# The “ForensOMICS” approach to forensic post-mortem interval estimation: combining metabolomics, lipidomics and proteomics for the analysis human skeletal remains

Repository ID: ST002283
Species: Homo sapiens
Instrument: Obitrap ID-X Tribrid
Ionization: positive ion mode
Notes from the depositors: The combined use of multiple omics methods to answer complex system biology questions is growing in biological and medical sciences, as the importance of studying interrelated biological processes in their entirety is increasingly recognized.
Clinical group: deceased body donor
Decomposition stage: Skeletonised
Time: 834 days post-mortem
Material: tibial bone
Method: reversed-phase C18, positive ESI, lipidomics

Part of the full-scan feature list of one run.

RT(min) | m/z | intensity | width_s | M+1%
2.88 | 470.396 | 2.6e5 | 3 | -
2.88 | 750.584 | 2.5e5 | 7 | -
2.88 | 460.848 | 2.3e5 | 5 | -
2.88 | 694.548 | 2.3e5 | 8 | -
2.89 | 505.892 | 5.3e5 | 10 | -
2.89 | 388.255 | 5.1e5 | 4 | -
2.89 | 364.343 | 4.6e5 | 14 | -
2.89 | 509.443 | 4.1e5 | 8 | -
2.89 | 525.478 | 3.6e5 | 5 | 45
2.89 | 480.390 | 2.8e5 | 13 | -
2.89 | 646.971 | 2.6e5 | 4 | -
2.89 | 598.419 | 2.3e5 | 16 | -
2.90 | 495.468 | 1.0e6 | 5 | 44
2.90 | 783.562 | 7.7e5 | 4 | 52
2.90 | 508.471 | 5.6e5 | 4 | -
2.90 | 878.669 | 3.7e5 | 4 | -
2.90 | 804.605 | 2.8e5 | 10 | -
2.90 | 642.515 | 2.5e5 | 8 | -
2.91 | 447.348 | 4.0e5 | 6 | -
2.91 | 505.037 | 3.1e5 | 6 | -
2.93 | 464.385 | 9.4e5 | 6 | 26
2.93 | 761.548 | 7.6e5 | 6 | 71
2.93 | 504.368 | 6.9e5 | 5 | -
2.93 | 640.483 | 4.0e5 | 4 | 34
2.93 | 595.425 | 3.4e5 | 6 | 53
2.93 | 790.552 | 2.9e5 | 5 | 60
2.93 | 582.495 | 2.3e5 | 8 | -
2.94 | 497.444 | 7.3e5 | 5 | 24
2.94 | 474.367 | 2.4e5 | 5 | -
2.95 | 452.384 | 4.1e5 | 4 | 39
2.96 | 385.380 | 1.1e6 | 5 | 27
2.96 | 431.385 | 1.1e6 | 5 | 45
2.96 | 608.511 | 8.7e5 | 5 | -
2.96 | 502.426 | 8.7e5 | 5 | 31
2.96 | 408.368 | 8.3e5 | 17 | -
2.96 | 744.526 | 8.3e5 | 5 | 48
2.96 | 739.537 | 7.0e5 | 4 | 76
2.96 | 606.496 | 6.5e5 | 5 | 32
2.96 | 561.438 | 5.4e5 | 7 | 38
2.96 | 459.468 | 4.6e5 | 14 | -
2.96 | 718.025 | 4.5e5 | 4 | 67
2.96 | 901.624 | 3.8e5 | 3 | -
2.96 | 618.484 | 3.0e5 | 6 | -
2.96 | 457.369 | 2.7e5 | 6 | -
2.96 | 521.483 | 2.6e5 | 9 | -
2.96 | 552.426 | 2.5e5 | 4 | -
2.97 | 427.369 | 4.5e5 | 5 | 40
2.97 | 436.400 | 3.7e5 | 9 | -
2.97 | 612.762 | 2.4e5 | 7 | -
2.99 | 371.102 | 5.0e5 | 5 | 31
2.99 | 609.514 | 3.4e5 | 5 | -
2.99 | 423.302 | 3.1e5 | 7 | -
2.99 | 470.351 | 3.1e5 | 3 | 30
2.99 | 626.520 | 2.6e5 | 8 | -
2.99 | 946.654 | 2.3e5 | 5 | -
3.00 | 628.195 | 7.5e5 | 5 | 52
3.00 | 656.226 | 6.5e5 | 5 | 62
3.00 | 717.523 | 6.5e5 | 5 | -
3.00 | 705.514 | 6.1e5 | 5 | -
3.00 | 519.489 | 5.1e5 | 6 | 39
3.00 | 509.483 | 5.0e5 | 4 | 37
3.00 | 695.511 | 4.5e5 | 3 | -
3.00 | 439.354 | 2.7e5 | 6 | -
3.00 | 747.028 | 2.6e5 | 6 | -
3.00 | 500.432 | 2.3e5 | 7 | -
3.00 | 405.421 | 2.2e5 | 8 | -
3.03 | 409.358 | 2.6e5 | 4 | -
3.04 | 411.374 | 1.0e6 | 5 | 35
3.04 | 696.012 | 5.6e5 | 5 | -
3.04 | 683.501 | 5.0e5 | 6 | -
3.04 | 492.365 | 2.7e5 | 13 | -
3.04 | 387.374 | 2.6e5 | 5 | -
3.04 | 730.500 | 2.5e5 | 7 | -
3.05 | 365.317 | 1.1e6 | 6 | 26
3.05 | 473.484 | 5.8e5 | 6 | 47
3.05 | 419.437 | 4.0e5 | 7 | -
3.05 | 773.616 | 3.5e5 | 6 | -
3.06 | 673.496 | 7.0e5 | 4 | 78
3.06 | 745.587 | 6.5e5 | 8 | 15
3.06 | 836.683 | 2.9e5 | 8 | 52
3.09 | 431.385 | 9.9e5 | 5 | -
3.09 | 511.459 | 8.3e5 | 6 | 34
3.09 | 651.484 | 3.9e5 | 9 | 71
3.09 | 461.484 | 3.2e5 | 10 | -
3.09 | 389.315 | 2.9e5 | 7 | -
3.09 | 749.540 | 3.5e5 | 5 | -
3.09 | 508.411 | 3.5e5 | 7 | 34
3.09 | 680.483 | 3.0e5 | 9 | -
3.10 | 466.401 | 1.1e6 | 6 | 33
3.10 | 806.637 | 2.6e5 | 8 | 44
3.11 | 545.504 | 9.7e5 | 7 | -
3.11 | 577.469 | 8.0e5 | 5 | 39
3.11 | 488.383 | 4.2e5 | 6 | -
3.11 | 599.453 | 2.3e5 | 4 | -
3.12 | 409.311 | 2.3e5 | 4 | -
3.13 | 524.453 | 6.6e5 | 6 | 27
3.13 | 531.387 | 6.1e5 | 3 | -
3.13 | 619.439 | 4.3e5 | 6 | -
3.13 | 979.669 | 4.1e5 | 4 | -
3.13 | 950.634 | 4.0e5 | 4 | -
